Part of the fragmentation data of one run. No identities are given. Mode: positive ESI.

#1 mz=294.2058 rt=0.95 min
57.071   11.0; 151.098   21.1; 161.096   54.2; 165.051   12.8; 179.104   10.4; 203.106   50.1; 221.116   100.0; 277.178   44.2; 277.236   67.3; 294.206   66.2

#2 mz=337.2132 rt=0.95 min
59.063   54.0; 133.067   5.6; 159.121   2.6; 187.110   1.8; 277.096   1.2; 277.972   1.1; 279.092   1.9; 302.231   2.4; 319.287   1.4; 337.213   100.0

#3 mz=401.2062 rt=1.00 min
59.062   45.5; 88.078   2.6; 88.112   36.0; 89.115   10.4; 133.061   2.3; 160.119   2.5; 233.110   3.4; 234.122   2.7; 383.281   3.0; 401.211   100.0

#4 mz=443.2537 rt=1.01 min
59.063   29.5; 147.117   3.9; 301.135   1.4; 389.347   14.4; 398.206   4.5; 407.351   4.1; 425.328   1.9; 425.343   2.1; 425.371   5.6; 443.251   100.0

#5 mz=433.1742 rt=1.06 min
119.085   26.0; 120.088   14.8; 133.064   2.9; 135.079   11.5; 136.082   4.9; 281.137   4.5; 282.142   6.3; 351.096   9.6; 392.165   5.6; 416.214   100.0

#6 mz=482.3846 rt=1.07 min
184.070   28.9; 279.228   20.5; 331.269   8.9; 333.237   7.4; 401.343   23.7; 411.320   22.5; 419.345   11.9; 429.332   61.9; 447.345   100.0; 465.353   93.4

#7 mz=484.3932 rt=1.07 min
88.113   12.1; 327.200   18.2; 389.343   11.1; 403.353   41.1; 413.339   40.6; 421.364   8.2; 431.353   73.1; 449.363   59.2; 467.372   100.0; 484.389   87.5

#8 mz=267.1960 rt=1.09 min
57.071   2.4; 80.976   3.3; 98.985   100.0; 155.046   30.1; 211.107   33.7; 225.145   2.4; 267.199   2.5

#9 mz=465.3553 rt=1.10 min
287.236   11.6; 291.235   13.3; 301.223   15.3; 331.273   14.2; 387.331   11.5; 401.340   9.8; 405.165   42.6; 429.335   66.4; 447.341   100.0; 448.341   18.6

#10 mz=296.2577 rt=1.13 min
57.072   2.1; 121.029   3.0; 149.023   100.0; 205.085   17.8; 279.158   29.9; 296.255   24.6

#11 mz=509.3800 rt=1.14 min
213.147   3.4; 339.251   6.0; 438.344   5.5; 449.139   3.3; 456.371   4.7; 474.360   8.4; 474.380   3.9; 491.360   4.7; 492.378   14.3; 509.381   100.0

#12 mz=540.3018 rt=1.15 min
104.106   2.4; 274.273   10.7; 335.245   3.5; 459.374   2.7; 469.364   3.1; 481.233   29.0; 482.324   3.1; 505.386   2.7; 523.392   4.0; 540.303   100.0

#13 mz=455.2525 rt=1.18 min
59.062   44.2; 119.085   4.7; 395.155   1.1; 397.200   2.1; 401.323   1.2; 414.272   2.5; 419.330   1.5; 419.360   1.6; 437.343   1.1; 455.255   100.0

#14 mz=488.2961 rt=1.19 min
119.087   38.6; 135.079   18.2; 277.212   12.9; 281.140   11.7; 359.208   11.9; 415.210   100.0; 417.365   18.0; 471.274   54.8; 471.332   26.0; 471.379   16.0

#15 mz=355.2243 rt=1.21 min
59.063   34.0; 199.073   14.3; 254.155   6.5; 255.140   9.8; 295.252   9.4; 323.231   11.0; 337.229   6.2; 337.266   14.1; 338.277   6.3; 355.226   100.0

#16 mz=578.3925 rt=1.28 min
104.107   2.0; 184.073   13.4; 502.329   6.0; 520.339   100.0; 578.391   15.5

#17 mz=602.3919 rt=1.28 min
104.106   2.2; 184.073   10.3; 526.325   5.0; 544.338   100.0; 602.390   17.1

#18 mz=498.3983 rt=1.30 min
89.062   3.0; 133.084   6.5; 177.114   6.5; 327.199   29.5; 344.940   4.8; 417.365   2.8; 445.354   2.5; 481.374   19.8; 481.397   4.1; 498.399   100.0

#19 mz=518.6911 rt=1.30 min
104.109   35.6; 184.070   95.3; 455.180   31.3; 459.239   100.0; 483.360   43.0; 483.383   25.8; 500.309   50.3; 500.382   30.6; 501.266   32.8; 501.404   50.4

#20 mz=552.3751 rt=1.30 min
104.108   3.6; 184.073   11.7; 279.233   2.4; 476.317   5.5; 494.323   100.0; 517.386   6.8; 535.394   5.8; 552.370   35.2

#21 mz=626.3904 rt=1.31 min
104.107   3.0; 184.073   8.1; 550.326   6.7; 568.340   100.0; 626.393   16.3

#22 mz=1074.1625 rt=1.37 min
483.254   4.2; 520.340   3.5; 542.324   34.3; 543.323   10.7; 566.321   9.9; 567.314   2.7; 582.291   3.1; 1061.654   34.3; 1062.656   30.0; 1074.153   100.0

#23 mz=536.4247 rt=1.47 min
369.280   4.9; 403.354   5.2; 405.300   8.8; 419.319   5.2; 447.360   5.8; 465.372   29.0; 477.225   50.9; 483.383   20.4; 501.395   100.0; 519.404   57.3

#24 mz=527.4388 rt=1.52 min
59.063   22.3; 104.109   3.6; 184.075   4.3; 455.182   3.5; 468.269   5.3; 497.792   3.5; 510.342   6.5; 510.406   4.0; 518.318   3.5; 527.442   100.0

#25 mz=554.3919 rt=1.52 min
184.073   23.0; 478.329   7.4; 496.340   100.0; 554.394   14.7

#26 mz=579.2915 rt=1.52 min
104.108   3.1; 184.074   7.1; 301.140   100.0; 460.245   4.2; 496.339   5.8; 503.334   4.4; 519.312   6.7; 519.335   6.3; 520.347   8.7; 521.343   71.7

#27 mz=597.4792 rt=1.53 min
59.064   8.7; 184.076   8.3; 479.264   2.5; 496.338   74.0; 497.346   6.0; 518.311   2.3; 518.337   2.8; 535.280   2.6; 535.303   6.4; 597.474   100.0

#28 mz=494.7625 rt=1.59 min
104.108   18.1; 184.073   81.4; 313.274   15.7; 430.373   24.5; 431.189   6.1; 440.372   37.2; 473.281   25.7; 476.312   35.5; 476.397   100.0

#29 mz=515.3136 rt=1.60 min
104.109   7.2; 162.945   1.8; 240.099   1.8; 313.275   3.1; 419.184   2.0; 431.187   3.6; 478.259   2.6; 478.331   11.9; 485.777   4.5; 515.312   100.0

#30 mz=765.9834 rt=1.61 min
459.248   20.5; 518.322   100.0; 765.984   28.6

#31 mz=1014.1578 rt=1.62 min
104.108   2.0; 459.247   21.4; 460.250   3.6; 518.319   90.9; 519.323   23.1; 1014.152   100.0

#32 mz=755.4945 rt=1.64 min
104.107   5.3; 184.072   8.4; 459.248   18.2; 460.250   6.7; 478.328   7.0; 496.337   81.3; 497.343   36.2; 518.321   100.0; 519.326   47.1; 755.491   93.2

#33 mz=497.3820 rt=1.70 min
86.098   6.3; 104.108   32.2; 105.111   13.0; 125.000   9.7; 184.073   100.0; 185.076   51.9; 314.278   13.5; 420.259   6.2; 479.333   98.5; 495.760   9.2

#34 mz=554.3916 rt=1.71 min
104.108   2.6; 184.073   12.1; 478.330   8.2; 496.340   100.0; 554.393   13.2

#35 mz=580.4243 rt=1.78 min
184.073   10.0; 504.346   6.1; 522.356   100.0

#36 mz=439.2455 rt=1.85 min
107.087   2.6; 135.082   5.6; 207.102   3.7; 263.125   6.1; 305.180   3.4; 319.195   100.0; 320.200   3.9; 337.208   3.4; 379.218   20.4; 439.246   57.1

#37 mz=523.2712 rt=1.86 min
86.098   3.8; 104.108   24.1; 105.111   6.7; 125.000   5.7; 184.074   100.0; 185.077   31.0; 340.295   5.9; 446.275   3.5; 505.350   67.8; 521.697   3.9

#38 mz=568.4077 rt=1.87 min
184.072   20.1; 492.344   4.3; 510.355   100.0; 568.409   21.0

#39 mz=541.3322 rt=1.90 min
219.174   17.3; 281.247   6.9; 483.360   24.6; 504.342   10.8; 505.429   21.0; 506.434   13.6; 511.791   8.2; 523.434   30.5; 524.447   11.0; 541.331   100.0

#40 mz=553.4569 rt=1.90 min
59.064   19.1; 88.112   10.4; 237.165   4.9; 414.236   8.7; 477.224   7.0; 493.300   30.9; 500.396   7.2; 535.439   9.9; 536.397   5.0; 553.461   100.0

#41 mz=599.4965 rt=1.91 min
59.063   6.3; 319.193   100.0; 599.491   58.9

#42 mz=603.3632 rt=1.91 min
301.141   15.7; 323.192   5.0; 325.208   100.0; 545.335   7.6; 545.361   2.2; 603.362   41.3

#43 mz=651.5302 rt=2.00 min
59.063   7.8; 163.114   1.4; 184.075   1.3; 219.176   2.1; 533.348   1.4; 539.195   2.2; 591.276   1.8; 595.264   5.6; 634.352   2.5; 651.533   100.0

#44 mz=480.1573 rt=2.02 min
207.032   37.2; 223.063   85.7; 281.052   100.0; 297.082   55.9; 339.289   11.4; 355.071   34.3; 371.102   45.2; 445.113   15.8; 463.130   69.2; 480.157   19.3

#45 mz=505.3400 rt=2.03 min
59.063   1.6; 104.109   1.4; 433.165   1.7; 435.194   1.0; 445.258   1.9; 445.282   2.9; 446.271   20.8; 469.399   3.3; 487.391   1.5; 505.340   100.0

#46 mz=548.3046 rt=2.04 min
119.085   39.0; 133.065   8.9; 184.073   5.7; 263.128   14.4; 307.117   5.9; 397.201   16.9; 411.180   9.0; 489.237   10.2; 531.274   100.0; 548.307   61.6

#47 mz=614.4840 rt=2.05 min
133.086   3.4; 415.255   16.0; 451.216   4.6; 473.262   6.2; 532.339   13.1; 554.318   2.7; 561.484   2.5; 579.492   3.7; 597.452   9.3; 614.481   100.0

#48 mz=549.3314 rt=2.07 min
119.086   25.5; 120.089   9.8; 133.065   5.4; 263.128   7.4; 264.131   6.1; 377.092   4.4; 398.205   11.0; 412.181   6.6; 489.218   8.6; 532.279   100.0

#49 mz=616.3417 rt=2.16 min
86.072   18.3; 88.114   2.3; 335.223   4.0; 336.219   2.5; 337.238   10.3; 338.230   6.2; 338.252   2.5; 425.317   2.2; 557.164   10.9; 616.338   100.0

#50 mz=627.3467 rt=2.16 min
97.076   30.5; 139.120   4.0; 139.131   2.1; 301.145   4.2; 349.226   4.2; 349.321   2.3; 574.434   3.6; 610.236   3.7; 610.482   6.7; 627.338   100.0

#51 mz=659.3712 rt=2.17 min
87.055   9.0; 128.112   1.3; 129.102   55.0; 129.137   1.2; 171.146   2.4; 339.256   2.9; 553.240   5.6; 599.284   6.8; 599.442   2.6; 659.371   100.0

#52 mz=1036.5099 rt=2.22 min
119.085   3.8; 307.125   3.0; 506.349   3.5; 506.368   3.8; 531.272   100.0; 546.361   4.6; 547.264   5.6; 547.289   3.6; 548.296   40.7; 1036.503   38.4

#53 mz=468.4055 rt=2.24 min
263.240   4.6; 277.216   4.8; 283.179   13.1; 391.357   20.8; 397.344   22.4; 405.364   27.8; 415.359   100.0; 433.367   85.7; 451.343   7.6; 451.374   36.9

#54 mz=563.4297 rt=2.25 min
162.954   2.0; 283.188   5.4; 285.165   1.4; 301.139   1.7; 339.253   4.3; 342.310   1.3; 503.252   3.1; 504.261   16.8; 527.409   1.2; 563.427   100.0

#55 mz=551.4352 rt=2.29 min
59.064   3.8; 119.086   6.2; 238.169   4.9; 295.195   68.1; 491.220   4.3; 533.299   5.0; 533.377   3.7; 533.459   7.2; 534.292   38.6; 551.441   100.0

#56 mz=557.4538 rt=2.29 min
301.146   8.1; 301.211   26.8; 429.261   5.3; 437.200   8.0; 497.355   2.9; 521.354   3.5; 521.439   2.3; 539.453   6.8; 540.447   10.4; 557.451   100.0

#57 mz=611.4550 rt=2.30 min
279.228   13.6; 280.237   17.8; 295.195   84.9; 404.361   16.5; 524.373   49.6; 551.432   100.0; 558.464   46.0; 576.470   86.8; 594.461   18.0; 594.490   61.8

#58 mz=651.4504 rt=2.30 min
59.062   4.3; 184.074   11.0; 185.076   1.7; 575.463   1.1; 591.378   2.9; 593.469   0.7; 607.385   1.5; 633.431   1.4; 634.399   1.0; 651.442   100.0

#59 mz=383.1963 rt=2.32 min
119.085   4.1; 147.079   2.9; 159.018   3.1; 211.052   3.8; 283.157   2.5; 301.142   18.8; 301.211   5.8; 323.177   2.3; 327.137   2.9; 383.198   100.0

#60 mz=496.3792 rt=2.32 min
89.061   8.4; 104.106   20.2; 125.000   4.7; 133.084   10.5; 177.110   4.6; 184.073   100.0; 283.175   60.9; 313.276   5.8; 478.328   42.9; 479.389   12.9

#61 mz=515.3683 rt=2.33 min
247.167   15.4; 265.180   20.3; 273.179   12.8; 291.193   6.7; 293.210   3.9; 434.394   7.6; 480.386   3.1; 498.408   4.4; 498.416   3.5; 515.373   100.0

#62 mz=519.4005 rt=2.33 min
239.165   3.3; 382.296   3.8; 459.193   3.7; 459.238   3.4; 459.262   3.8; 460.258   10.3; 484.386   3.5; 501.380   6.5; 502.398   3.1; 519.403   100.0

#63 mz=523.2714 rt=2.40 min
59.063   11.3; 104.108   4.5; 184.072   15.9; 185.076   4.3; 403.205   9.2; 463.218   6.2; 505.341   4.6; 505.428   12.7; 506.363   12.5; 523.272   100.0

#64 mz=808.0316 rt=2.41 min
487.282   20.4; 546.353   100.0; 808.035   32.9

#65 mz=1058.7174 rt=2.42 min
487.285   0.6; 524.373   5.4; 538.397   0.5; 546.353   3.0; 797.047   0.8; 1047.729   23.9; 1058.721   100.0

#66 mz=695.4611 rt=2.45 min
59.063   7.7; 104.107   6.9; 262.082   3.1; 554.335   100.0; 562.317   4.6; 580.539   12.3; 605.194   4.9; 661.219   3.1; 664.264   3.6; 695.465   39.2

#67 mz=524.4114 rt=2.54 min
86.097   4.7; 104.108   26.2; 125.000   6.0; 166.062   2.5; 184.073   100.0; 258.110   4.6; 341.305   9.3; 447.289   4.0; 506.362   72.4; 522.703   6.8

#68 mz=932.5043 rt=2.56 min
581.240   10.5; 637.306   100.0; 654.333   53.3

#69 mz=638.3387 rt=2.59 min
337.024   6.9; 338.029   3.8; 393.087   6.1; 394.090   5.4; 470.122   4.3; 525.182   10.3; 526.185   26.9; 581.243   17.4; 582.248   100.0; 621.306   4.8

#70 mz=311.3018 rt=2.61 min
119.085   3.1; 151.070   3.3; 186.223   10.0; 221.118   3.1; 229.228   10.6; 251.240   2.1; 261.265   1.9; 279.233   2.0; 294.209   2.3; 311.305   100.0

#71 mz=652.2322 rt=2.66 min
355.069   2.5; 417.226   3.4; 579.210   6.5; 635.295   100.0; 637.332   2.5; 644.329   3.4

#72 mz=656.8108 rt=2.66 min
525.180   8.6; 527.188   7.1; 581.243   32.8; 582.250   8.9; 583.248   36.8; 637.305   100.0; 639.311   97.2; 640.313   4.3; 654.332   14.3; 656.805   32.4

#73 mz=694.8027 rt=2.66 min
59.061   7.1; 525.193   3.7; 579.531   100.0; 581.234   5.7; 581.252   11.2; 634.442   5.2; 637.302   42.0; 656.282   16.4; 686.290   20.3; 694.801   41.5

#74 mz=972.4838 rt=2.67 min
581.241   14.0; 637.305   100.0; 638.308   2.5; 654.332   38.6; 972.483   32.4

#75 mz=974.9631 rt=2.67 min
581.245   11.5; 637.307   100.0; 638.311   8.9; 639.307   5.3; 640.320   3.1; 654.332   21.4; 655.335   2.8; 659.287   67.2; 966.448   5.8; 974.960   94.1

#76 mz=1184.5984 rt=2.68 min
397.203   5.0; 411.181   2.4; 531.275   100.0; 548.301   9.5; 637.303   14.1; 654.332   6.1; 1184.602   60.4

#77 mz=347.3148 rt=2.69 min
89.060   15.4; 133.089   18.8; 139.113   19.2; 151.096   100.0; 298.238   46.8; 302.967   28.3; 329.992   7.4; 330.015   36.9; 330.267   51.7; 330.282   24.6

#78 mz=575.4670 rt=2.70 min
149.022   8.6; 205.083   5.5; 279.160   11.1; 280.164   13.0; 389.343   5.6; 403.361   11.7; 461.370   5.0; 539.449   8.6; 557.457   47.8; 575.468   100.0

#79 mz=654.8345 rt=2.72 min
337.023   3.7; 393.088   3.4; 469.118   2.0; 525.179   11.4; 581.243   43.8; 582.246   4.0; 637.306   100.0; 638.310   16.6

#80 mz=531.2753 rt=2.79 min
119.086   39.7; 133.065   7.6; 135.079   1.1; 235.147   2.3; 243.103   1.8; 263.128   7.7; 307.118   4.4; 397.200   10.4; 411.181   6.9; 531.275   100.0

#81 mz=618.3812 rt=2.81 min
88.112   100.0; 337.236   14.0; 338.240   13.9; 339.246   10.8; 340.255   13.7; 397.209   5.4; 411.180   3.9; 455.335   4.7; 531.268   21.4; 616.504   4.2

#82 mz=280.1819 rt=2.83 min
121.028   4.0; 122.031   3.8; 149.023   99.2; 150.026   100.0; 205.087   8.5; 206.089   23.3

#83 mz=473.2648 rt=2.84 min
59.063   17.7; 88.115   1.9; 388.338   1.1; 413.240   1.2; 413.253   1.7; 413.266   1.2; 420.385   1.8; 424.350   0.6; 455.375   1.2; 473.264   100.0

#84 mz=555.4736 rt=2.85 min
223.063   18.5; 224.065   14.7; 281.055   13.2; 282.052   11.3; 355.072   25.8; 356.071   48.8; 371.102   40.5; 372.100   100.0; 538.152   17.1; 555.472   48.4

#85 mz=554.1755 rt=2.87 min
207.030   8.1; 223.063   26.3; 266.997   18.6; 281.050   20.1; 297.082   6.4; 355.070   64.7; 371.101   100.0; 519.138   5.8; 537.149   10.7; 554.174   31.3

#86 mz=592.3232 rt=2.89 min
279.231   5.9; 377.089   4.7; 387.358   4.3; 389.345   4.0; 403.354   12.0; 433.156   13.6; 521.444   8.4; 539.445   18.2; 557.457   83.4; 575.467   100.0

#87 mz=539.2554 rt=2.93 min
159.080   21.7; 175.012   6.2; 184.071   10.4; 231.077   4.9; 355.066   3.8; 373.098   4.8; 483.189   9.8; 483.215   4.0; 521.372   6.7; 539.254   100.0

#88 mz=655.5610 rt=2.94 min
59.062   8.6; 444.343   2.1; 444.365   0.8; 526.181   2.4; 581.244   1.0; 582.247   10.2; 619.470   1.1; 620.304   1.6; 638.311   38.0; 655.561   100.0

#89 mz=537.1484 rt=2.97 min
207.032   10.6; 223.065   19.3; 266.997   23.7; 269.136   5.3; 281.050   21.9; 297.082   10.2; 355.070   80.1; 371.100   100.0; 477.258   5.6; 519.141   5.9

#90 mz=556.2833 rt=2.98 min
223.062   19.1; 225.061   13.7; 283.050   13.7; 355.070   22.5; 356.069   16.6; 357.068   61.5; 371.102   38.3; 372.102   24.0; 373.100   100.0; 539.151   17.7

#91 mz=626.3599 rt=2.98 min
88.113   19.4; 167.073   7.6; 433.373   46.4; 566.354   1.9; 566.378   7.4; 591.178   1.9; 609.400   20.9; 609.423   1.9; 609.460   5.8; 626.362   100.0

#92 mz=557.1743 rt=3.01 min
223.062   15.7; 225.061   15.4; 356.072   28.4; 357.069   38.2; 358.069   59.4; 372.102   45.2; 373.099   65.9; 374.100   100.0; 540.153   24.6; 557.174   70.3

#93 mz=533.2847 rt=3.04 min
119.085   15.1; 120.088   7.8; 133.063   3.2; 319.127   2.1; 398.215   2.9; 399.198   2.3; 399.214   2.8; 412.185   2.2; 515.460   2.0; 533.281   100.0

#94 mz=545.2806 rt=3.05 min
165.029   2.6; 183.041   11.3; 229.002   26.0; 379.105   9.1; 435.168   100.0; 545.281   49.8

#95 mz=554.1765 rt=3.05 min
207.032   5.7; 223.063   22.9; 266.998   15.7; 281.051   16.5; 297.082   5.0; 355.070   65.4; 371.102   100.0; 519.136   6.6; 537.153   10.9; 554.174   31.8

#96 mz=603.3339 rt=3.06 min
59.063   4.5; 228.997   1.9; 323.275   20.1; 385.199   1.3; 435.167   4.9; 543.379   4.8; 559.141   1.1; 585.483   3.3; 585.501   2.5; 603.342   100.0

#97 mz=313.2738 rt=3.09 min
81.072   3.4; 83.087   4.6; 91.054   74.0; 149.023   100.0; 205.087   28.1; 239.077   6.8; 281.243   17.4; 281.255   5.3; 296.212   3.3; 313.275   91.4

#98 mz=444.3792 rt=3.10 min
59.062   17.0; 309.208   12.6; 310.215   31.0; 323.227   15.5; 324.223   18.1; 381.367   8.3; 381.387   9.5; 409.363   22.1; 427.365   11.5; 444.379   100.0

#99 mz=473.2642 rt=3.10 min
59.062   14.4; 88.115   0.8; 184.082   1.2; 219.166   3.8; 220.183   0.9; 301.144   2.5; 413.238   1.7; 413.276   6.7; 420.412   1.2; 473.267   100.0

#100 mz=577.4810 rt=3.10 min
149.024   2.1; 279.163   3.0; 280.163   2.5; 391.364   4.5; 401.313   2.8; 419.390   3.7; 523.456   3.6; 541.476   5.5; 559.473   44.5; 577.478   100.0

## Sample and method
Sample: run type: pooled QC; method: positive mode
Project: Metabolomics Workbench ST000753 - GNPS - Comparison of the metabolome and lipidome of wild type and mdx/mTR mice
